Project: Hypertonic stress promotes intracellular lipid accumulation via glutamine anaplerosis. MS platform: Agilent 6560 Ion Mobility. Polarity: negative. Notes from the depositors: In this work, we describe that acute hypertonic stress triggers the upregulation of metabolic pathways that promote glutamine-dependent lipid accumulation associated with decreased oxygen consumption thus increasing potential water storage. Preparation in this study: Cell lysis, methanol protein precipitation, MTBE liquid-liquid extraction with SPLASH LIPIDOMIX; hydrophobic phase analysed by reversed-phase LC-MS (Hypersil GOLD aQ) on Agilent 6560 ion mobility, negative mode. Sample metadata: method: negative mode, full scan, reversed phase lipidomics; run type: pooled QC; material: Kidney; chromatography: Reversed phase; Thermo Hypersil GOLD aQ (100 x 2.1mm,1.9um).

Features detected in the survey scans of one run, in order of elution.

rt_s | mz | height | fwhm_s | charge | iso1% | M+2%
954 | 1037.0684 | 8.2e3 | 20 | - | - | -
954 | 1079.0677 | 8.1e3 | 10 | - | - | -
954 | 1063.0671 | 8.1e3 | 17 | - | - | -
954 | 1075.0647 | 8.0e3 | 20 | - | - | -
955 | 852.6157 | 1.6e4 | 6 | - | - | -
955 | 387.0123 | 1.3e4 | 13 | - | - | -
955 | 273.0103 | 1.3e4 | 42 | - | - | -
955 | 599.0299 | 1.2e4 | 69 | - | - | -
955 | 264.9913 | 1.2e4 | 22 | - | - | -
955 | 327.0036 | 1.1e4 | 31 | - | - | -
955 | 1015.0677 | 9.1e3 | 31 | - | - | -
955 | 1043.0694 | 8.8e3 | 25 | - | - | -
955 | 1019.0670 | 8.7e3 | 27 | - | - | -
955 | 1027.0681 | 8.6e3 | 11 | - | - | -
955 | 214.9954 | 8.5e3 | 13 | - | - | -
955 | 265.0082 | 8.1e3 | 7 | - | - | -
955 | 1073.0659 | 8.0e3 | 6 | - | - | -
956 | 481.0127 | 1.4e4 | 55 | - | - | -
956 | 847.0544 | 1.2e4 | 98 | - | - | -
956 | 303.0056 | 1.2e4 | 16 | - | - | -
956 | 271.0049 | 9.7e3 | 11 | - | - | -
956 | 1045.0683 | 8.4e3 | 12 | - | - | -
956 | 252.9911 | 8.2e3 | 9 | - | - | -
957 | 988.7696 | 1.5e4 | 12 | 1 | 67 | -
957 | 395.0077 | 1.3e4 | 22 | - | - | -
957 | 274.9988 | 1.3e4 | 40 | - | - | -
957 | 679.0376 | 1.2e4 | 74 | - | - | -
957 | 763.7176 | 9.1e3 | 12 | - | - | -
957 | 1039.0684 | 8.9e3 | 28 | - | - | -
957 | 243.0045 | 8.9e3 | 8 | - | - | -
957 | 185.0276 | 8.5e3 | 4 | - | - | -
958 | 244.9860 | 1.6e4 | 55 | - | - | -
958 | 241.0079 | 1.4e4 | 64 | - | - | -
958 | 245.0020 | 1.2e4 | 53 | - | - | -
958 | 162.9829 | 1.2e4 | 142 | - | - | -
958 | 311.1692 | 1.1e4 | 28 | - | - | -
958 | 218.9882 | 9.3e3 | 10 | - | - | -
958 | 234.9999 | 7.9e3 | 6 | - | - | -
959 | 176.9982 | 1.3e4 | 161 | - | - | -
959 | 337.0273 | 1.1e4 | 7 | - | - | -
959 | 173.0453 | 1.1e4 | 5 | - | - | -
959 | 794.6255 | 8.6e3 | 4 | - | - | -
959 | 900.6881 | 8.1e3 | 7 | - | - | -
961 | 903.8258 | 1.2e4 | 110 | - | - | -
961 | 209.0033 | 1.2e4 | 136 | - | - | -
961 | 854.6265 | 1.0e4 | 4 | - | - | -
961 | 905.8399 | 9.6e3 | 25 | - | - | -
961 | 891.8334 | 9.2e3 | 17 | - | - | -
962 | 940.6883 | 2.0e4 | 15 | 1 | 66 | -
963 | 760.6222 | 1.8e4 | 9 | 1 | 53 | -
963 | 873.8249 | 9.7e3 | 21 | - | - | -
964 | 829.7999 | 2.2e4 | 12 | 1 | 62 | 72
965 | 111.0450 | 9.0e3 | 14 | - | - | -
965 | 806.7665 | 8.7e3 | 11 | - | - | -
965 | 155.0712 | 8.4e3 | 7 | - | - | -
965 | 591.5724 | 7.7e3 | 5 | - | - | -
966 | 876.6823 | 2.0e4 | 20 | 1 | 56 | -
966 | 1543.3819 | 1.9e4 | 5 | 1 | 150 | -
966 | 1687.3647 | 1.2e4 | 8 | 1 | 117 | -
966 | 854.6574 | 9.1e3 | 5 | - | - | -
966 | 223.0245 | 8.7e3 | 4 | - | - | -
967 | 799.6698 | 2.3e4 | 14 | 1 | 53 | -
967 | 995.6665 | 1.3e4 | 19 | - | - | -
967 | 1030.7847 | 1.1e4 | 7 | 1 | 79 | -
967 | 757.7441 | 1.0e4 | 6 | - | - | -
967 | 635.6302 | 9.3e3 | 11 | - | - | -
967 | 691.6610 | 7.7e3 | 6 | - | - | -
968 | 745.7410 | 1.3e4 | 20 | - | - | -
968 | 443.0127 | 1.1e4 | 6 | - | - | -
968 | 305.0206 | 9.1e3 | 6 | - | - | -
968 | 272.9968 | 8.6e3 | 7 | - | - | -
968 | 945.8762 | 8.2e3 | 13 | - | - | -
968 | 947.8650 | 8.0e3 | 10 | - | - | -
969 | 956.6567 | 9.4e3 | 10 | - | - | -
969 | 267.0058 | 8.5e3 | 10 | - | - | -
969 | 549.5262 | 8.4e3 | 17 | - | - | -
969 | 777.7522 | 8.1e3 | 6 | - | - | -
970 | 577.5926 | 1.5e4 | 28 | - | - | -
970 | 896.6409 | 1.1e4 | 5 | - | - | -
970 | 1643.3377 | 8.5e3 | 4 | 1 | 107 | -
971 | 591.6053 | 1.4e4 | 29 | - | - | -
971 | 848.8091 | 1.1e4 | 12 | - | - | -
971 | 264.9971 | 1.1e4 | 9 | - | - | -
971 | 931.8682 | 9.0e3 | 19 | - | - | -
972 | 1037.7807 | 2.6e4 | 11 | 1 | 67 | -
972 | 866.6642 | 1.2e4 | 16 | - | - | -
972 | 305.0057 | 9.9e3 | 5 | - | - | -
972 | 271.1909 | 9.0e3 | 13 | - | - | -
974 | 275.0009 | 9.6e3 | 12 | - | - | -
974 | 295.0008 | 9.5e3 | 11 | - | - | -
975 | 708.6536 | 1.9e4 | 8 | 1 | 54 | -
977 | 980.7698 | 2.5e4 | 11 | 1 | 68 | -
978 | 773.7734 | 1.3e4 | 28 | - | - | -
978 | 832.6567 | 1.1e4 | 24 | - | - | -
979 | 680.6564 | 2.0e4 | 5 | - | - | -
979 | 887.8415 | 1.5e4 | 34 | 1 | 67 | -
979 | 1014.7884 | 1.4e4 | 15 | 1 | 71 | -
979 | 1039.0687 | 7.8e3 | 9 | - | - | -
982 | 803.7813 | 1.6e4 | 14 | 1 | 62 | -
982 | 645.0298 | 1.3e4 | 76 | - | - | -
